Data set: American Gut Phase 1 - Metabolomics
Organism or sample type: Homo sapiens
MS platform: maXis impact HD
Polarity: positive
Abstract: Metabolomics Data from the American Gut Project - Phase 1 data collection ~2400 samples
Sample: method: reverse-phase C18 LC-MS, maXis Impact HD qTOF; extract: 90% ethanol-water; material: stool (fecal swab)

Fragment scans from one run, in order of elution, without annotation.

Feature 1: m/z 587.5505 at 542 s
#MZ;height
101.0930;7
115.1103;13
175.1315;15
186.1211;9
215.1498;12
226.1674;7
249.2213;7
255.2304;5
256.2293;6
257.1895;6
287.9688;5
330.7108;7
331.2555;6
334.2408;9
338.2986;5
343.1687;6
349.9669;5
351.2260;5
352.2574;8
407.2755;5
545.3485;6
558.0139;9
560.0236;5
577.9815;7
584.4684;7
585.1743;7
585.4743;7
587.5530;100

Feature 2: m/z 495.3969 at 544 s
#MZ;height
89.0627;16
98.9830;100
116.9924;7
176.1492;8
190.1527;5
191.0874;5
194.0252;7
236.2335;7
242.2414;7
250.2523;5
264.0362;6
267.1671;14
279.0973;7
285.1870;7
319.2201;7
351.1711;6
362.7967;5
434.2333;6
435.2730;5
435.3600;30
436.3636;14
457.3354;14
459.8116;6
465.3271;6
478.4641;13
492.5342;6
493.4177;7
495.4020;9

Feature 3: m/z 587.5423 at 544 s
#MZ;height
87.0454;7
108.0782;5
115.0747;8
117.0879;10
118.0944;7
133.0825;5
137.1046;6
175.1283;11
178.1112;5
227.2098;5
244.1547;7
247.1413;5
248.1694;9
270.2772;5
273.1772;5
310.3167;5
443.8525;5
462.3733;6
532.2627;5
550.5427;5
558.0197;5
571.5802;6
584.3917;5
584.4492;7
585.4717;29
585.5866;5
586.0351;6
587.5477;100

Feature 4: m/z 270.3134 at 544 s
#MZ;height
251.1936;8
270.3135;100

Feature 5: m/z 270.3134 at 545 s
#MZ;height
85.0973;12
86.1018;17
89.0570;5
158.0772;9
183.2096;7
213.1886;6
268.0689;6
270.3128;100

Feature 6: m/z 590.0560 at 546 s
#MZ;height
117.0876;12
175.1313;16
184.9378;6
186.1266;7
195.1471;6
215.1420;5
221.0765;6
233.1705;5
254.2711;6
255.2338;10
270.3133;6
278.2021;8
283.2567;6
296.2575;6
300.1833;12
305.8661;7
310.3096;26
326.3138;5
367.2810;5
371.2569;6
447.2955;6
467.8134;6
475.1967;5
587.3137;5
587.4709;9
587.5488;100
588.4650;5
588.5474;38

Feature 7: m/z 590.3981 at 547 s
#MZ;height
98.9851;8
117.0873;11
123.0692;8
157.1041;6
159.0573;6
161.0898;6
166.1237;11
187.1256;7
189.1290;6
213.1493;6
241.1930;7
244.1667;13
252.2648;7
255.2263;6
310.3079;36
334.2451;8
353.2549;9
435.8065;9
482.8407;7
505.3494;6
509.0475;6
510.0007;8
570.5126;6
573.2313;7
587.3122;6
587.5493;100
587.8751;6
588.5540;52

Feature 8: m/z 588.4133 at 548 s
#MZ;height
101.0869;40
117.0894;90
135.1082;44
171.1163;39
175.1389;37
182.1898;44
186.1195;100
199.1758;46
227.8936;39
247.8293;74
255.2321;41
302.2041;43
331.2154;49
335.2581;50
338.2357;40
350.2304;47
366.2712;40
371.1206;37
410.0486;43
420.8481;40
475.9923;69
496.3283;37
576.2145;50
585.4716;74
586.4665;93

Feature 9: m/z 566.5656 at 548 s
#MZ;height
117.0931;4
175.1310;4
227.1981;3
281.2932;15
282.2777;78
283.2813;14
284.2829;4
299.3047;16
300.3052;2
309.3266;18
310.3089;100
311.3104;24
312.3156;3
327.3350;23
328.3365;6
564.5030;3
566.5677;39

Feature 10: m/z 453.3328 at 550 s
#MZ;height
89.0594;7
98.9825;57
99.0785;9
157.1205;10
173.1018;14
186.1166;12
187.0204;8
187.0401;15
187.0707;13
188.0368;7
189.0354;9
190.9010;7
201.1374;100
217.1031;8
260.0604;8
267.1660;7
289.1502;7
294.1028;8
331.2606;7
392.8425;6
407.3162;10
421.3924;8
435.3643;13
436.3633;8
436.4186;6
453.3289;99

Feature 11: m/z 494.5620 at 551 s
#MZ;height
79.0538;6
85.0826;8
98.9820;65
109.0946;6
145.0805;8
164.1664;6
167.1755;6
184.9576;10
187.0336;22
188.0312;12
189.0297;7
228.2287;8
238.2479;18
256.2639;5
270.2774;11
270.3144;6
271.1506;7
277.1393;6
283.1787;6
306.3226;8
435.3603;18
453.3382;8
453.9373;5
465.3794;8
480.4804;40
492.4770;5
492.5683;8
494.5624;100

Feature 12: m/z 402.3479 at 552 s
#MZ;height
97.1032;8
123.0430;7
136.0507;7
137.0570;27
138.0643;12
151.0715;10
163.0704;13
176.1997;5
177.0889;40
177.1276;6
178.0915;12
190.8886;7
191.0973;5
205.1224;6
206.1235;7
207.1680;11
232.0751;8
239.1467;8
273.0027;10
325.1555;7
335.9959;5
384.3358;5
399.2060;7
399.3292;5
400.2671;7
400.3261;8
400.3687;13
402.3511;100

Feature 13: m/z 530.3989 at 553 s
#MZ;height
102.1248;4
149.0924;4
164.0818;17
165.0905;56
166.0912;7
167.0966;6
238.2477;9
239.2588;5
253.1009;6
256.2615;10
265.1026;11
266.1112;4
270.2776;6
284.3054;5
285.2373;4
340.1414;4
362.1087;4
367.3584;4
430.3789;100
431.3888;27
432.3923;7
485.3010;4
510.4837;26
511.4969;7
528.3970;4
528.4282;4
528.5031;19
530.3964;9

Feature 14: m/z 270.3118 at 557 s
#MZ;height
86.1040;4
107.0818;5
185.0895;4
197.1811;4
224.0492;5
226.2497;5
230.1369;4
270.3138;100

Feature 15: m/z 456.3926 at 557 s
#MZ;height
99.0487;6
139.1115;7
141.1647;5
146.8958;6
165.0897;6
187.0367;10
199.1248;8
201.1370;100
202.1414;17
218.1614;14
247.8398;6
267.1712;4
268.1386;6
284.8016;4
289.1536;8
319.2059;5
327.2857;4
436.4224;5
453.3345;10
454.3344;12
456.3932;79

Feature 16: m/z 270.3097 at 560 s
#MZ;height
85.1005;71
144.1348;100
189.1151;90
196.1224;68
209.1100;81
230.1319;68
251.0992;64

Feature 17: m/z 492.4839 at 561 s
#MZ;height
87.0419;37
98.9814;84
155.0081;34
165.0917;31
187.0303;32
236.2353;39
254.2473;85
263.2346;35
264.2665;42
267.1808;100
272.1347;45
282.2727;26
323.2525;32
375.2148;39
435.3567;79
437.3820;45
453.3347;52
474.4600;44
478.5024;31
490.4356;35

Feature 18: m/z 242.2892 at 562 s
#MZ;height
85.0991;85
142.1578;94
153.1658;100

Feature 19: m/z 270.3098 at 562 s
#MZ;height
86.1060;94
145.1013;100
167.1037;87
169.1021;94
210.0991;84
230.1282;58

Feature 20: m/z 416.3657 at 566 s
#MZ;height
80.9470;9
109.0998;10
119.0832;20
120.0909;8
125.0586;6
149.0906;6
150.0605;10
151.0740;100
152.0804;9
163.0715;9
163.1117;6
165.0949;12
176.0744;5
180.1062;6
187.1050;5
189.1604;7
191.1069;21
192.1053;7
209.1341;11
215.1807;8
231.2493;7
248.8826;6
275.1976;6
414.3836;6
416.3634;87

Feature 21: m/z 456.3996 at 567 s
#MZ;height
147.0851;4
159.0903;5
160.0979;7
171.0846;4
176.1735;7
185.1069;6
186.1152;18
187.0327;16
188.0421;6
201.1381;92
202.1376;26
254.1487;3
269.1778;5
290.8139;5
319.0047;6
353.2337;5
417.2162;4
429.3281;4
436.4173;4
439.4029;5
453.3356;7
453.4130;4
454.3335;10
456.3947;100

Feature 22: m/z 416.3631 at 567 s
#MZ;height
90.9781;13
97.1001;6
111.1126;8
119.0827;11
120.0833;6
122.0670;9
133.0876;5
135.0774;16
135.1154;5
141.0716;7
149.0942;5
150.0649;15
151.0748;97
152.0833;8
153.0804;10
179.0579;5
190.1093;5
191.1037;20
192.1076;5
205.1177;6
219.1409;5
290.2795;6
368.0434;7
369.2634;8
378.4170;5
401.1938;5
414.4360;6
416.3650;100

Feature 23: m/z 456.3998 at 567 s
#MZ;height
113.8514;4
120.0761;4
165.0898;6
170.1886;4
173.1047;4
175.0458;6
175.1333;5
185.1041;4
186.1117;7
187.0287;13
192.1825;5
201.0596;6
201.1364;100
202.1362;11
202.2068;4
203.1430;9
209.1868;7
218.1644;10
271.1378;6
310.0789;4
399.1547;4
441.7130;7
454.3775;5
456.3937;75

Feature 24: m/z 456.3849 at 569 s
#MZ;height
100.9859;7
117.9574;6
149.1243;5
153.0045;5
159.0879;6
160.0972;7
165.0908;14
186.1152;11
187.0348;5
187.1040;9
189.0387;5
190.0411;4
201.1362;100
202.1469;7
218.1637;6
231.0839;5
235.1333;5
246.8027;5
270.2344;6
286.9837;4
289.1546;4
398.2511;9
436.3503;5
453.3275;13
454.2137;6
454.2967;6
454.3755;12
456.3915;87

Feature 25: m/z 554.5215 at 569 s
#MZ;height
87.0420;49
133.0854;20
189.0134;25
237.2232;34
254.2453;23
255.2470;18
266.2866;33
268.2658;35
269.2630;28
276.2400;19
284.2950;100
286.2782;28
302.2833;23
311.3018;17
366.0384;20
494.4922;17
502.4905;22
506.5035;17
520.5174;46
530.8604;21
536.5058;23
538.5089;67
539.5203;58
540.4803;21
551.6150;21
552.5333;35
552.6568;40
554.5158;60

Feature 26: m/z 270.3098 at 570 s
#MZ;height
85.1000;9
208.0663;3
270.3131;100

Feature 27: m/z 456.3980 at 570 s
#MZ;height
147.0881;3
165.1612;5
173.1064;3
186.1207;4
187.0363;4
201.1368;100
202.1428;16
208.1282;4
218.1616;8
229.1189;5
380.3091;4
381.3162;3
412.2665;4
421.3521;3
436.3542;4
450.0299;3
453.3306;10
454.3325;12
454.4993;5

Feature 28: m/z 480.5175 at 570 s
#MZ;height
83.0874;5
124.9352;14
125.1287;5
135.1149;6
147.0911;8
179.1728;5
182.1919;4
228.2296;4
241.1205;5
311.0485;4
311.2900;5
334.1980;4
362.1280;4
423.3138;5
432.3633;5
446.2568;5
478.2896;5
478.3235;5
480.5127;100

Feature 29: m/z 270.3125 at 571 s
#MZ;height
85.0998;13
141.1569;4
243.1887;4
270.3131;100

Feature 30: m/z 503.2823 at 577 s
#MZ;height
98.9757;7
157.1135;4
186.1249;9
195.1205;6
250.2472;7
264.2632;5
285.3446;7
290.2741;5
313.2589;7
315.1542;6
322.3827;8
358.2752;6
399.2410;7
445.0991;5
446.2479;5
457.2310;4
457.2750;9
458.2802;4
459.3587;6
501.3335;19
501.3853;14
503.2826;100

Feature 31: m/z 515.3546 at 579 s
#MZ;height
88.0765;4
133.0800;4
256.2691;12
283.2553;7
285.2882;5
337.3269;6
368.8528;10
425.3243;5
457.3216;4
474.2706;6
495.4914;5
512.3844;6
512.5045;22
513.3630;5
513.4989;14
513.6653;3
515.3559;100

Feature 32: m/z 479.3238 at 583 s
#MZ;height
98.9846;39
100.9896;5
120.0755;6
124.9320;6
151.0735;8
152.0796;4
165.0816;10
177.1589;5
178.1520;6
198.1141;4
201.1418;6
222.1982;5
230.0206;6
241.2103;7
267.1725;9
283.1692;6
284.3109;5
311.1267;12
347.3710;8
359.3501;7
369.2312;4
417.4026;5
424.2041;7
432.3291;6
437.2390;4
475.2935;4
479.3253;100

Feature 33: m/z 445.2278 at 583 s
#MZ;height
93.0674;22
139.0755;17
157.0992;16
165.0636;25
205.1178;26
307.3019;14
346.2868;16
371.2360;14
396.4117;18
399.2399;47
427.3582;18
428.4057;13
430.3340;15
442.2783;15
443.2271;17
443.2994;100

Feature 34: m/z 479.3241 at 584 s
#MZ;height
75.0437;7
98.9823;47
117.0842;7
145.0762;5
157.1148;7
191.1020;7
193.1242;9
198.1881;7
227.1970;6
255.2323;8
267.1661;5
311.1340;9
326.1613;9
435.2873;7
435.3633;8
459.2859;5
475.2443;5
476.2909;13
476.4105;6
477.2143;7
479.3232;100

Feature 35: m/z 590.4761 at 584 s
#MZ;height
157.1233;9
167.1043;10
172.1414;7
197.0794;7
222.2197;6
227.1964;20
228.1996;9
231.1938;8
255.2065;11
255.2291;12
290.2768;6
310.3044;12
311.3059;12
348.2458;10
352.2498;7
436.3630;6
530.4783;7
575.5250;14
583.4523;7
587.3206;7
587.4095;12
587.5486;53
588.4133;9
588.4595;11
588.5287;32
588.9242;9
590.4677;100

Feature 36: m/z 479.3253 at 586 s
#MZ;height
89.0586;16
98.9679;7
98.9825;15
157.1284;7
177.0354;4
240.0395;4
254.2493;6
272.1585;3
275.1239;3
283.1756;4
283.2608;5
311.1370;23
311.2974;5
312.1406;3
333.1053;4
361.2319;8
435.3611;10
476.2996;4
477.2264;4
477.3847;5
479.3232;100

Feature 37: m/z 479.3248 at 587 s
#MZ;height
81.0655;4
98.9812;20
124.9354;5
177.1598;4
267.1685;7
283.1713;3
313.1764;4
326.2825;3
336.2904;5
382.3706;3
427.4454;4
431.3625;3
435.3598;6
459.2597;5
477.3445;8
477.4052;3
477.8177;3
479.3239;100

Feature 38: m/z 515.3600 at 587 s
#MZ;height
145.1053;35
216.9240;43
252.2697;47
254.2480;53
283.2714;55
307.6993;51
411.2695;39
459.3504;45
467.3663;49
468.3448;39
469.3192;33
495.3720;37
512.3633;100
512.4304;47
512.4991;75
513.0045;39
513.2401;33
513.3089;53
513.4987;59

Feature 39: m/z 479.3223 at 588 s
#MZ;height
97.0996;3
98.9818;20
116.9929;3
124.9423;3
140.9095;5
149.0894;3
217.1132;3
308.8134;3
311.1360;12
382.3561;2
418.2384;2
435.3534;3
436.3524;3
443.2211;4
459.2651;3
465.3699;3
476.3231;3
476.4285;2
477.3716;2
479.3267;100

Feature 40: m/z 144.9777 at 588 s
#MZ;height
121.9653;100
128.0698;5
131.9590;11
144.9801;18

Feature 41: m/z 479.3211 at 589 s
#MZ;height
90.9720;5
98.9838;18
116.9908;7
124.9366;17
223.1232;5
227.1989;5
241.2204;7
256.2603;7
268.1671;7
311.1308;10
338.3253;5
397.9749;5
432.3575;4
436.3812;10
477.1578;6
477.3125;5
479.3252;100

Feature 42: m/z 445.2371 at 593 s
#MZ;height
85.0624;6
125.1321;5
133.0791;10
177.0899;5
187.0368;4
189.0884;5
199.0692;4
216.9174;6
223.0636;6
300.1417;5
300.7972;4
314.2801;5
326.2489;8
363.2774;7
385.3366;8
386.1828;4
399.1616;4
399.2258;4
401.2402;6
415.2410;5
427.3228;7
427.3603;4
443.2954;18
443.3337;51
445.2401;100

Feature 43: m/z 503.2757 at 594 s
#MZ;height
247.1666;24
278.0971;46
284.1483;62
399.1878;23
401.2525;41
411.2690;66
427.2434;30
443.3264;41
457.2247;27
457.2763;100
458.2840;39
471.1408;27
500.3933;39
501.2956;30
501.3283;49
501.3817;86

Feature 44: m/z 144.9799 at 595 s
#MZ;height
121.9647;100
131.9603;30
144.9801;35

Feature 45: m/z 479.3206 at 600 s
#MZ;height
89.0583;5
98.9825;25
100.9856;3
116.9934;7
124.9335;7
133.0841;6
202.1488;6
210.1184;3
303.2311;3
311.1312;9
321.8228;5
337.2663;3
417.2685;3
421.2394;4
459.2855;3
476.4378;4
479.3240;100

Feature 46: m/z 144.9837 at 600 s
#MZ;height
118.0642;6
121.9649;100
131.9592;45
144.9810;65

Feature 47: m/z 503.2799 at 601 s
#MZ;height
133.0973;9
254.9725;8
269.3027;8
400.2329;6
412.2709;5
423.0051;7
437.1884;8
443.3636;8
457.2770;15
458.2739;6
482.3377;5
500.1542;5
500.2203;5
501.3362;18
503.2834;100

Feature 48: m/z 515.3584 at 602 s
#MZ;height
115.0869;7
122.9422;6
124.1112;4
133.0855;6
256.2560;8
345.9474;4
346.3797;6
349.1614;5
433.1949;6
467.3886;10
469.2838;5
469.3392;4
500.3593;6
503.1860;10
512.5246;5
513.5143;7
515.3519;100

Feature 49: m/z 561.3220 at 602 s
#MZ;height
81.0609;4
89.0524;5
96.0802;3
123.0917;3
124.0836;5
158.9600;4
183.0592;8
264.2779;3
277.0109;3
289.2013;3
310.3219;5
330.8222;4
383.0469;3
401.2124;5
418.2586;4
443.3768;4
457.2825;8
490.3544;3
492.9871;3
515.3132;9
520.0117;6
527.3083;3
538.3716;4
559.1606;3
559.3152;4
559.3858;84
559.5137;14
561.3244;100

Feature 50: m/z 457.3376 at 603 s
#MZ;height
201.1412;17
202.1397;7
222.1392;5
270.2500;6
289.0569;7
321.1446;10
346.0856;8
393.2010;6
411.2596;7
454.4327;8
455.3445;7
455.4525;8
457.3442;100

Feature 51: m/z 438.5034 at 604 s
#MZ;height
87.0415;7
87.0552;6
97.0978;5
98.9836;100
158.9483;6
169.1984;5
177.1631;4
227.2024;6
239.9864;5
310.1072;4
319.1794;4
354.9792;4
379.2063;5
403.1502;4
421.3351;10
424.2508;7
436.4553;6
438.5030;42
